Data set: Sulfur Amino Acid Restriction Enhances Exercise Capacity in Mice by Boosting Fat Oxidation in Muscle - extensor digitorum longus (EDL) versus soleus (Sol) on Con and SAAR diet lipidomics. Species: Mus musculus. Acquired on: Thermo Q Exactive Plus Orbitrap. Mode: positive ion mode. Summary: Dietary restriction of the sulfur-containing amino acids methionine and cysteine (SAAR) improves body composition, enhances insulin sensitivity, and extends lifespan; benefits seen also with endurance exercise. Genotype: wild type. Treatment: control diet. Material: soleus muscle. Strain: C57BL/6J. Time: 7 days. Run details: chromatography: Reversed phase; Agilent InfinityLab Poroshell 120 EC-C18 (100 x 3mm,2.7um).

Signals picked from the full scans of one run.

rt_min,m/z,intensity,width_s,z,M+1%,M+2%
7.21,438.321,5.6e5,26,-,-,-
7.21,384.346,5.6e5,11,-,-,-
7.21,363.252,3.8e5,10,-,-,-
7.21,344.162,3.6e5,8,-,-,-
7.21,823.061,3.6e5,7,-,-,-
7.23,287.163,3.0e6,11,1,19,-
7.23,285.184,2.3e6,36,1,22,-
7.23,267.174,2.1e6,11,1,23,-
7.23,365.268,1.1e6,14,-,-,-
7.23,602.446,6.3e5,7,-,-,-
7.23,886.464,4.4e5,15,-,-,-
7.25,283.168,2.1e6,10,1,22,-
7.25,484.254,2.1e6,8,1,27,-
7.25,305.211,1.5e6,81,1,22,-
7.25,363.206,1.3e6,8,-,-,-
7.25,558.420,8.5e5,8,-,-,-
7.25,341.268,6.3e5,32,-,-,-
7.25,259.205,6.1e5,109,-,-,-
7.25,361.190,4.8e5,7,-,-,-
7.25,265.158,4.6e5,8,-,-,-
7.25,800.546,4.6e5,10,-,-,-
7.25,866.585,3.7e5,8,-,-,-
7.28,848.630,7.7e5,10,1,45,-
7.28,458.347,7.1e5,58,-,-,-
7.28,406.279,5.0e5,35,-,-,-
7.28,357.203,4.3e5,42,-,-,-
7.28,844.572,4.3e5,6,-,-,-
7.28,822.559,3.6e5,8,-,-,-
7.28,650.411,3.5e5,22,-,-,-
7.30,313.216,2.1e6,13,1,24,-
7.30,253.179,2.0e6,13,-,-,-
7.30,251.164,1.6e6,21,-,-,-
7.30,514.394,8.7e5,10,-,-,-
7.30,420.310,7.6e5,11,-,-,-
7.30,484.363,7.4e5,63,-,-,-
7.30,341.174,3.7e5,8,-,-,-
7.30,688.426,3.5e5,17,-,-,-
7.32,293.247,3.0e6,15,1,20,-
7.32,281.189,1.1e6,11,-,-,-
7.32,269.164,1.1e6,11,-,-,-
7.32,498.378,5.3e5,63,-,-,-
7.32,680.423,5.2e5,14,-,-,-
7.32,517.320,5.0e5,18,-,-,-
7.32,724.448,4.8e5,38,-,-,-
7.32,327.252,4.5e5,26,-,-,-
7.32,395.279,4.3e5,54,-,-,-
7.32,600.410,3.5e5,33,-,-,-
7.32,401.216,3.5e5,15,-,-,-
7.34,307.226,2.1e6,21,1,23,-
7.34,363.170,1.5e6,8,-,-,-
7.34,353.268,1.2e6,36,1,21,-
7.34,470.368,1.2e6,10,-,-,-
7.34,422.274,8.5e5,15,-,-,-
7.34,423.213,8.2e5,14,-,-,-
7.34,472.363,6.7e5,74,-,-,-
7.34,556.441,6.5e5,10,-,-,-
7.34,325.179,6.2e5,8,-,-,-
7.34,462.269,5.3e5,14,-,-,-
7.34,748.541,4.9e5,7,-,-,-
7.34,411.273,4.7e5,40,-,-,-
7.34,411.310,4.7e5,38,-,-,-
7.34,393.262,4.4e5,50,-,-,-
7.34,512.394,4.3e5,92,-,-,-
7.34,425.289,3.8e5,36,-,-,-
7.34,660.352,3.6e5,7,-,-,-
7.37,310.201,2.5e6,15,1,20,-
7.37,367.284,2.0e6,13,1,22,-
7.37,381.299,1.6e6,11,1,18,29
7.37,361.234,1.4e6,15,1,20,-
7.37,384.310,1.2e6,14,-,-,-
7.37,512.415,8.1e5,10,-,-,-
7.37,448.269,6.7e5,13,-,-,-
7.37,349.273,6.0e5,57,-,-,-
7.39,339.252,2.4e6,14,1,22,-
7.39,382.294,2.1e6,13,1,22,-
7.39,695.449,1.5e6,10,1,47,-
7.39,410.326,1.4e6,15,1,23,-
7.39,261.148,1.2e6,10,-,-,-
7.39,311.257,1.2e6,18,-,-,-
7.39,454.388,1.1e6,13,1,31,-
7.39,408.346,9.1e5,11,-,-,-
7.39,426.321,8.9e5,25,-,-,-
7.39,394.331,8.8e5,11,-,-,-
7.39,468.389,8.4e5,10,-,-,-
7.39,438.357,8.3e5,19,-,-,-
7.39,424.341,7.7e5,15,-,-,-
7.39,279.195,7.1e5,26,-,-,-
7.39,431.242,6.8e5,14,-,-,-
7.39,704.515,6.4e5,10,-,-,-
7.39,796.541,6.4e5,8,1,53,-
7.39,468.404,6.3e5,11,-,-,-
7.39,426.357,6.1e5,19,-,-,-
7.39,424.362,5.7e5,10,-,-,-
7.39,369.299,5.5e5,13,-,-,-
7.39,906.672,5.3e5,11,-,-,-
7.39,514.373,5.2e5,65,-,-,-
7.39,366.300,3.8e5,40,-,-,-
7.39,678.441,3.6e5,8,-,-,-
7.41,289.216,3.2e6,72,1,22,-
7.41,333.205,1.7e6,61,1,23,-
7.41,426.342,1.3e6,10,-,-,-
7.41,356.279,1.2e6,14,-,-,-
7.41,377.266,8.6e5,11,-,-,-
7.41,316.198,7.1e5,19,-,-,-
7.41,400.341,6.7e5,11,-,-,-
7.41,385.237,4.7e5,8,-,-,-
7.41,422.362,4.6e5,13,-,-,-
7.41,253.143,4.5e5,11,-,-,-
7.41,423.241,4.0e5,7,-,-,-
7.41,380.336,3.7e5,7,-,-,-
7.44,440.267,2.5e6,13,1,22,-
7.44,752.514,1.2e6,10,1,36,-
7.44,309.278,1.1e6,11,-,-,-
7.44,291.268,1.0e6,10,-,-,-
7.44,275.237,1.0e6,14,-,-,-
7.44,255.231,9.7e5,13,-,-,-
7.44,660.488,8.4e5,10,-,-,-
7.44,379.283,7.6e5,36,-,-,-
7.44,428.373,4.9e5,13,-,-,-
7.44,542.405,4.4e5,71,-,-,-
7.44,423.310,4.2e5,32,-,-,-
7.46,287.200,2.7e6,49,1,19,-
7.46,434.274,1.7e6,19,1,21,-
7.46,329.174,1.4e6,13,1,20,-
7.46,382.315,1.3e6,11,-,-,-
7.46,365.289,5.8e5,8,-,-,-
7.46,393.299,5.5e5,47,-,-,-
7.46,420.346,5.2e5,24,-,-,-
7.46,544.384,4.7e5,64,-,-,-
7.46,350.269,4.4e5,6,-,-,-
7.46,496.399,4.1e5,38,-,-,-
7.46,387.271,3.8e5,7,-,-,-
7.46,257.226,3.5e5,8,-,-,-
7.48,708.488,2.0e6,8,1,38,-
7.48,323.257,1.6e6,36,1,23,-
7.48,616.462,1.3e6,10,1,30,-
7.48,406.331,8.0e5,13,-,-,-
7.48,364.284,5.8e5,8,-,-,-
7.48,504.352,5.6e5,44,-,-,-
7.48,392.315,5.2e5,10,-,-,-
7.51,307.263,2.2e6,18,1,22,-
7.51,358.294,2.1e6,11,1,20,-
7.51,284.177,8.8e5,10,-,-,-
7.51,403.201,6.4e5,10,-,-,-
7.51,964.714,3.6e5,8,-,-,-
7.53,664.462,3.4e6,8,1,36,-
7.53,275.164,3.0e6,10,1,18,-
7.53,315.156,2.9e6,10,1,18,-
7.53,327.077,2.7e6,8,1,23,-
7.53,376.232,2.2e6,14,1,16,-
7.53,267.174,2.1e6,11,-,-,-
7.53,325.273,2.0e6,21,-,-,-
7.53,269.190,1.9e6,18,1,19,-
7.53,338.232,1.8e6,10,1,19,-
7.53,572.436,1.7e6,10,1,27,-
7.53,301.179,1.6e6,17,1,19,-
7.53,267.231,1.4e6,14,-,-,-
7.53,309.326,1.2e6,8,-,-,-
7.53,483.271,1.0e6,13,-,-,-
7.53,366.263,9.1e5,8,-,-,-
7.53,461.288,7.0e5,13,-,-,-
7.53,380.279,6.4e5,10,-,-,-
7.53,436.239,4.6e5,14,-,-,-
7.53,363.250,4.5e5,22,-,-,-
7.53,314.183,4.0e5,14,-,-,-
7.53,419.242,3.8e5,31,-,-,-
7.53,372.274,3.5e5,38,-,-,-
7.53,338.289,3.5e5,7,-,-,-
7.53,263.127,3.5e5,6,-,-,-
7.55,392.279,3.1e6,8,1,21,-
7.55,446.326,2.7e6,10,1,26,-
7.55,321.263,1.3e6,10,-,-,-
7.55,309.242,1.0e6,47,-,-,-
7.55,425.325,9.7e5,13,-,-,-
7.55,362.268,7.9e5,10,-,-,-
7.55,307.094,6.4e5,8,-,-,-
7.55,347.255,4.9e5,22,-,-,-
7.55,342.300,4.6e5,17,-,-,-
7.55,343.245,3.8e5,7,-,-,-
7.58,326.377,3.4e6,10,1,20,-
7.58,528.410,2.0e6,10,1,24,-
7.58,327.159,1.4e6,10,-,-,-
7.58,282.279,1.1e6,11,-,-,-
7.58,344.185,4.6e5,8,-,-,-
7.58,295.310,4.0e5,7,-,-,-
7.60,466.258,3.0e6,13,1,35,-
7.60,348.238,1.0e6,10,-,-,-
7.60,420.308,1.0e6,13,-,-,-
7.60,335.257,8.7e5,51,-,-,-
7.60,325.179,5.2e5,11,-,-,-
7.60,300.289,4.9e5,8,-,-,-
7.60,398.071,4.1e5,6,-,-,-
7.60,433.292,3.8e5,21,-,-,-
7.60,422.224,3.8e5,14,-,-,-
7.60,288.253,3.7e5,14,-,-,-
7.60,296.193,3.7e5,14,-,-,-
7.60,762.556,3.7e5,7,-,-,-
7.60,398.580,3.5e5,6,-,-,-
7.62,263.200,1.0e6,100,-,-,-
7.62,293.211,4.8e5,15,-,-,-
7.62,397.295,4.8e5,28,-,-,-
7.62,326.276,4.7e5,24,-,-,-
7.65,484.384,2.6e6,10,1,26,-
7.65,251.237,7.6e5,10,-,-,-
7.65,718.530,5.0e5,8,-,-,-
7.65,854.582,4.9e5,10,1,59,-
7.65,738.390,4.0e5,13,-,-,-
7.67,371.326,1.9e6,13,1,20,-
7.67,298.346,1.3e6,11,1,24,-
7.67,428.336,9.9e5,39,1,25,-
7.67,424.378,6.8e5,13,-,-,-
7.67,366.336,6.0e5,8,-,-,-
7.67,468.308,5.7e5,13,-,-,-
7.67,410.362,5.2e5,14,-,-,-
7.67,436.378,4.7e5,8,-,-,-
7.67,268.263,3.9e5,8,-,-,-
7.67,427.268,3.8e5,38,-,-,-
7.67,371.221,3.5e5,6,-,-,-
7.69,440.358,3.1e6,10,1,21,-
7.69,442.258,2.8e6,8,1,30,-
7.69,386.326,2.3e6,11,1,23,-
7.69,388.211,1.5e6,8,1,25,-
7.69,498.399,1.2e6,12,1,25,39
7.69,707.282,1.0e6,6,-,-,-
7.69,810.556,9.4e5,10,1,44,-
7.69,343.153,9.0e5,10,-,-,-
7.69,319.262,8.3e5,22,-,-,-
7.69,674.504,6.5e5,10,-,-,-
7.69,416.242,5.7e5,8,-,-,-
7.69,381.109,5.3e5,6,-,-,-
7.69,528.389,4.6e5,65,-,-,-
7.72,257.190,7.9e5,18,-,-,-
7.72,490.352,6.1e5,8,-,-,-
7.72,264.135,4.5e5,8,-,-,-
7.74,270.315,1.9e6,10,1,21,-
7.74,766.530,1.4e6,10,1,42,-
7.74,630.478,1.1e6,10,1,38,-
7.74,466.352,4.4e5,15,-,-,-
7.74,279.174,4.3e5,8,-,-,-
7.74,413.229,3.6e5,6,-,-,-
7.76,360.216,1.4e6,7,-,-,-
7.76,275.200,1.2e6,47,1,21,-
7.76,384.346,1.1e6,12,1,24,-
7.76,336.253,8.9e5,11,-,-,-
7.76,360.237,8.0e5,11,-,-,-
7.76,343.190,7.5e5,10,-,-,-
7.76,339.192,6.7e5,19,-,-,-
7.76,537.339,5.1e5,10,-,-,-
7.76,272.208,4.6e5,82,-,-,-
7.76,405.297,3.8e5,22,-,-,-
7.76,477.217,3.6e5,7,-,-,-
7.76,299.140,3.5e5,6,-,-,-
7.79,526.316,2.5e6,10,1,32,-
7.79,396.331,2.3e6,10,-,-,-
7.79,722.504,2.0e6,10,1,38,-
7.79,352.247,1.9e6,8,1,19,-
7.79,493.313,1.3e6,8,-,-,-
7.79,369.203,1.3e6,8,-,-,-
7.79,341.352,1.0e6,11,-,-,-
7.79,401.287,8.1e5,7,-,-,-
7.79,414.300,7.3e5,8,-,-,-
7.79,250.188,6.9e5,10,-,-,-
7.79,379.305,6.5e5,8,-,-,-
7.79,673.407,5.2e5,6,-,-,-
7.79,375.252,5.0e5,12,-,-,-
7.79,526.410,4.3e5,78,-,-,-
7.79,614.352,3.6e5,6,-,-,-
7.81,446.323,3.1e6,10,1,23,-
7.81,651.365,3.0e6,7,1,41,-
7.81,629.383,3.0e6,7,1,52,-
7.81,586.452,1.5e6,10,1,28,-
7.81,497.317,1.4e6,17,1,29,40
7.81,361.270,1.3e6,10,-,-,-
7.81,412.378,1.3e6,11,1,26,-
7.81,426.393,1.1e6,11,1,28,-
7.81,341.208,1.1e6,17,1,22,-
7.81,438.393,1.0e6,11,-,-,-
7.81,546.284,8.2e5,12,1,41,-
7.81,407.315,7.5e5,15,-,-,-
7.81,363.206,6.3e5,8,-,-,-
7.81,531.271,5.7e5,10,-,-,-
7.81,296.222,5.6e5,10,-,-,-
7.81,440.409,5.3e5,14,-,-,-
7.81,383.315,5.1e5,21,-,-,-
7.81,402.357,5.0e5,10,-,-,-
7.81,359.159,4.4e5,7,-,-,-
7.81,372.346,4.2e5,18,-,-,-
7.81,327.289,3.9e5,21,-,-,-
7.81,655.396,3.8e5,6,-,-,-
7.81,518.324,3.8e5,12,-,-,-
7.81,360.253,3.4e5,6,-,-,-
7.83,309.159,2.1e6,10,1,19,-
7.83,376.232,8.9e5,10,-,-,-
7.83,341.304,7.0e5,11,-,-,-
7.83,308.151,6.9e5,10,-,-,-
7.83,424.621,6.5e5,8,-,-,-
7.83,359.257,6.2e5,13,-,-,-
7.83,303.268,5.6e5,12,-,-,-
7.83,387.250,4.2e5,7,-,-,-
7.83,424.061,4.0e5,7,-,-,-
7.83,820.598,3.5e5,8,-,-,-
7.85,678.478,2.1e6,11,1,41,-
7.85,556.441,1.7e6,14,-,-,-
7.85,449.287,1.4e6,8,-,-,-
7.85,342.336,6.8e5,10,-,-,-
7.85,357.260,6.5e5,8,-,-,-
7.85,251.154,3.9e5,7,-,-,-
7.85,427.304,3.7e5,10,-,-,-
7.88,494.324,3.4e6,11,1,25,-
7.88,313.216,2.6e6,11,1,23,-
7.88,335.278,1.9e6,10,1,21,-
7.88,542.426,1.6e6,10,1,32,15
7.88,421.232,1.1e6,8,-,-,-
7.88,500.370,1.0e6,8,1,25,-
7.88,352.305,9.3e5,10,-,-,-
7.88,360.362,9.1e5,10,-,-,-
7.88,251.179,8.9e5,10,-,-,-
7.88,498.355,8.0e5,8,-,-,-
7.88,486.378,5.7e5,50,-,-,-
7.88,351.192,4.4e5,8,-,-,-
7.90,412.341,3.2e6,8,1,22,-
7.90,486.355,2.6e6,8,1,22,-
7.90,313.273,1.5e6,32,1,19,-
7.90,374.289,1.4e6,15,-,-,-
7.90,348.237,1.1e6,8,-,-,-
7.90,293.208,1.0e6,40,-,-,-
7.90,456.368,7.4e5,67,1,30,-
7.90,333.242,6.5e5,63,-,-,-
7.90,776.572,5.6e5,8,-,-,-
7.90,334.191,5.5e5,8,-,-,-
7.90,355.223,4.8e5,8,-,-,-
7.90,738.441,4.7e5,18,-,-,-
7.90,421.331,4.6e5,32,-,-,-
7.90,554.441,3.5e5,95,-,-,-
7.92,634.452,2.7e6,11,1,37,-
7.92,259.153,2.3e6,10,1,13,-
7.92,460.326,2.0e6,8,1,26,-
7.92,512.300,1.9e6,13,1,29,-
7.92,434.310,1.2e6,8,-,-,-
7.92,406.279,1.2e6,8,-,-,-
7.92,316.284,1.1e6,11,-,-,-
7.92,423.346,9.8e5,10,-,-,-
7.92,448.327,8.0e5,7,-,-,-
7.92,743.418,6.6e5,6,-,-,-
7.92,378.248,4.4e5,8,-,-,-
7.92,399.177,4.2e5,8,-,-,-
7.92,528.425,4.0e5,40,-,-,-
7.95,647.261,1.7e6,7,1,42,-
7.95,409.330,1.4e6,13,1,28,-
7.95,259.169,1.1e6,42,1,19,-
7.95,732.545,9.6e5,10,1,40,-
7.95,405.260,9.4e5,8,-,-,-
7.95,351.099,8.9e5,7,-,-,-
7.95,695.339,8.8e5,6,-,-,-
7.95,273.184,8.3e5,19,-,-,-
7.95,440.373,8.1e5,18,1,30,-
7.95,369.299,5.4e5,15,-,-,-
7.95,354.336,3.8e5,14,-,-,-
7.97,639.364,2.7e6,7,1,48,-
7.97,498.399,2.1e6,10,1,30,-
7.97,468.368,1.2e6,13,1,27,-
7.97,687.443,1.0e6,7,-,-,-
7.97,291.252,9.2e5,10,-,-,-
7.97,411.346,6.9e5,11,-,-,-
7.97,496.435,6.4e5,19,1,34,-
7.97,642.341,5.9e5,10,1,37,-
7.97,380.257,5.8e5,10,-,-,-
7.97,482.383,3.8e5,64,-,-,-
7.97,613.276,3.8e5,7,-,-,-
7.99,590.425,3.1e6,11,1,29,-
7.99,688.519,1.7e6,10,1,28,-
7.99,395.315,7.9e5,45,1,36,-
7.99,383.278,7.0e5,14,-,-,-
7.99,482.323,5.9e5,10,-,-,-
7.99,419.313,5.1e5,15,-,-,-
7.99,950.522,3.9e5,33,-,-,-
7.99,355.320,3.8e5,10,-,-,-
7.99,279.159,3.4e5,13,-,-,-
8.02,631.469,3.2e6,8,1,50,-
8.02,301.140,1.9e6,13,1,17,-
8.02,590.321,1.5e6,11,1,34,-
8.02,368.351,1.1e6,10,1,20,-
8.02,605.380,1.0e6,7,1,35,-
8.02,799.676,8.5e5,7,-,-,-
8.02,354.263,7.1e5,13,-,-,-
8.02,341.268,7.1e5,13,1,27,-
8.02,566.321,4.6e5,14,-,-,-
8.04,397.331,3.5e6,11,1,23,-
8.04,454.373,2.4e6,10,1,30,-
8.04,400.596,8.3e5,11,-,-,-
8.04,343.203,7.4e5,10,-,-,-
8.04,318.206,7.3e5,13,-,-,-
8.06,546.399,2.8e6,13,1,33,-
8.06,644.493,2.2e6,10,1,34,-
8.06,474.357,1.9e6,13,1,38,-
8.06,356.279,1.5e6,10,1,20,-
8.06,400.084,8.0e5,10,-,-,-
8.06,574.315,6.8e5,11,-,-,-
8.06,551.355,4.4e5,8,-,-,-
8.09,357.347,1.7e6,10,1,22,-
